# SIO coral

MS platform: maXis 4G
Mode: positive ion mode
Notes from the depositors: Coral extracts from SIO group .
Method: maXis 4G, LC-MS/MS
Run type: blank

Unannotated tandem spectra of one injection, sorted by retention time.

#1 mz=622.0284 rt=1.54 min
622.026, 999; 540.005, 187; 477.991, 172; 475.991, 147; 289.943, 110; 125.989, 99; 415.973, 96; 413.977, 84; 351.954, 71; 540.994, 71; 457.993, 67; 558.012, 65; 353.959, 56; 331.952, 54; 290.937, 53; 246.986, 51; 311.946, 51; 333.952, 49; 375.960, 47; 208.966, 46; 291.936, 44; 393.980, 44

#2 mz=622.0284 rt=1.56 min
622.029, 999; 477.991, 234; 540.005, 140; 393.968, 117; 455.991, 99; 558.016, 92; 413.981, 89; 331.952, 86; 475.994, 74; 267.938, 72; 329.971, 64; 352.031, 64; 394.968, 64; 269.940, 61; 248.918, 53; 333.934, 50; 274.931, 48; 373.962, 47; 415.970, 47; 309.955, 45; 475.939, 45; 185.952, 44

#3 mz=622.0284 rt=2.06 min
622.026, 999; 477.989, 192; 540.002, 182; 475.991, 131; 352.948, 105; 331.950, 94; 393.966, 91; 455.986, 87; 168.006, 76; 267.945, 71; 311.952, 71; 415.962, 63; 558.009, 61; 190.968, 60; 541.012, 58; 330.961, 54; 413.972, 54; 290.925, 50; 269.939, 41; 354.947, 41; 333.951, 38; 351.961, 37

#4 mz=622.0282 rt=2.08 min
622.030, 999; 455.991, 176; 540.007, 155; 413.976, 151; 477.986, 139; 415.972, 134; 329.962, 107; 414.968, 105; 558.015, 85; 292.920, 78; 519.995, 72; 353.955, 68; 291.933, 62; 393.973, 57; 395.974, 54; 99.012, 53; 248.978, 53; 312.021, 53; 330.994, 53; 354.895, 49; 475.997, 49; 287.949, 47

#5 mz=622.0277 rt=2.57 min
622.028, 999; 393.972, 125; 475.993, 105; 540.002, 88; 477.989, 85; 455.985, 81; 415.981, 72; 289.942, 67; 311.949, 58; 290.925, 57; 541.000, 57; 248.977, 53; 287.938, 50; 373.951, 49; 413.974, 47; 416.973, 46; 352.938, 43; 307.939, 42; 308.992, 42; 412.950, 42; 456.997, 41; 477.880, 40

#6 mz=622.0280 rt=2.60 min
622.027, 999; 393.969, 138; 475.996, 121; 287.947, 102; 540.010, 94; 291.933, 81; 413.975, 70; 331.950, 63; 477.993, 59; 289.938, 58; 457.970, 58; 558.012, 58; 391.967, 56; 351.960, 54; 433.963, 52; 336.940, 50; 288.998, 48; 329.964, 48; 186.956, 45; 415.973, 45; 541.009, 45; 373.962, 43

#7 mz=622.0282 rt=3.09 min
622.029, 999; 540.005, 160; 457.980, 83; 393.969, 75; 329.956, 72; 455.982, 72; 475.987, 69; 311.949, 65; 351.957, 65; 534.100, 64; 559.009, 58; 477.974, 57; 289.952, 56; 349.977, 53; 413.977, 53; 250.904, 50; 541.000, 49; 393.067, 47; 457.015, 47; 354.950, 45; 373.972, 42; 395.967, 41

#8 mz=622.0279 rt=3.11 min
622.028, 999; 540.006, 285; 475.988, 221; 415.966, 156; 541.013, 131; 413.976, 126; 455.982, 102; 477.993, 99; 329.952, 84; 414.985, 79; 457.997, 77; 331.953, 75; 373.955, 75; 309.947, 74; 208.978, 72; 332.989, 63; 494.000, 63; 290.933, 59; 333.958, 59; 352.940, 59; 558.024, 57; 411.983, 56

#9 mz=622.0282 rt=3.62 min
622.031, 999; 558.013, 146; 455.993, 128; 540.011, 128; 269.942, 109; 393.972, 107; 395.962, 100; 125.988, 97; 619.402, 97; 620.401, 97; 290.932, 77; 413.983, 72; 204.974, 69; 331.955, 69; 288.938, 67; 289.943, 67; 286.978, 65; 494.026, 65; 475.993, 56; 349.966, 55; 540.084, 55; 353.947, 51

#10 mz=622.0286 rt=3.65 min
622.027, 999; 620.408, 232; 477.984, 204; 540.010, 141; 619.407, 141; 287.948, 124; 558.015, 89; 559.029, 88; 351.966, 80; 300.959, 74; 413.983, 74; 415.972, 74; 248.984, 70; 288.928, 68; 580.218, 68; 395.897, 63; 186.966, 59; 496.009, 51; 455.985, 49; 475.989, 46; 478.973, 46; 541.016, 46

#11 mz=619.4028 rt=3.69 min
619.400, 999; 540.004, 556; 371.959, 249; 455.983, 249; 393.963, 224; 413.992, 224; 493.991, 200; 616.451, 200; 243.944, 195; 477.986, 190; 558.018, 185; 252.981, 175; 267.939, 171; 476.002, 166; 233.180, 156; 290.930, 146; 291.936, 141; 309.954, 141; 518.005, 141; 541.003, 136; 290.010, 132; 415.963, 132

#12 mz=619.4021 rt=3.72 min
619.402, 999; 540.003, 748; 558.020, 408; 373.024, 360; 393.974, 347; 331.963, 313; 289.943, 299; 290.925, 279; 475.996, 279; 351.956, 258; 413.970, 251; 540.998, 245; 455.989, 224; 411.982, 204; 309.944, 190; 616.466, 190; 600.448, 177; 415.968, 170; 243.947, 163; 476.987, 163
